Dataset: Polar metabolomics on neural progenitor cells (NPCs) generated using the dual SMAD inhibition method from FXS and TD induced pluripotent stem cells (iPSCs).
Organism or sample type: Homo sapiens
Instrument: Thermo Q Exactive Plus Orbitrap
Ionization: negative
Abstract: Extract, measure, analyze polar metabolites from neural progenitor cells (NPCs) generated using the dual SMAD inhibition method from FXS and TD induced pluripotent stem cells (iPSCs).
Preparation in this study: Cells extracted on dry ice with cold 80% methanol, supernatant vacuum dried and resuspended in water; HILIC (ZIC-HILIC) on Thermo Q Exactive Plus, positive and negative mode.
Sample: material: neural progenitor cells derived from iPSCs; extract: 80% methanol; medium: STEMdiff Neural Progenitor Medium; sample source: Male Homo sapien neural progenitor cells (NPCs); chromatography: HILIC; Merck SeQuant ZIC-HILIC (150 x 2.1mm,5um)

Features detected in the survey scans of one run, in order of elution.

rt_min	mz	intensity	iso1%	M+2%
3.63	203.001	1.6e5	-	-
3.63	192.088	1.5e5	-	-
3.66	93.027	1.5e5	-	-
3.66	103.029	1.3e5	-	-
3.68	133.991	2.2e5	-	-
3.68	207.052	2.1e5	-	-
3.68	101.034	1.8e5	-	-
3.68	154.025	1.6e5	-	-
3.71	168.066	1.3e6	11	-
3.71	117.019	7.7e5	-	-
3.71	76.003	7.2e5	-	-
3.71	76.987	4.6e5	-	-
3.71	85.003	3.0e5	-	-
3.71	72.992	2.6e5	-	-
3.71	195.052	2.6e5	-	-
3.71	129.029	2.1e5	-	-
3.71	131.009	2.0e5	-	-
3.71	148.014	2.0e5	-	-
3.71	101.982	1.9e5	-	-
3.71	214.109	1.8e5	-	-
3.71	176.065	1.7e5	-	-
3.71	153.041	1.7e5	-	-
3.71	142.061	1.5e5	-	-
3.71	178.081	1.4e5	-	-
3.71	141.020	1.4e5	-	-
3.71	163.050	1.3e5	-	-
3.71	143.081	1.3e5	-	-
3.71	108.008	1.3e5	-	-
3.71	112.998	1.3e5	-	-
3.73	150.055	2.5e5	-	-
3.75	191.082	4.6e5	-	-
3.80	82.048	1.4e5	-	-
3.82	87.044	5.0e5	-	-
3.82	73.015	3.5e5	-	-
3.82	80.010	1.4e5	-	-
3.87	162.959	2.2e5	-	-
3.90	172.957	4.1e5	-	-
3.90	258.921	1.9e5	-	-
3.90	212.075	1.3e5	-	-
3.92	122.966	1.5e5	-	-
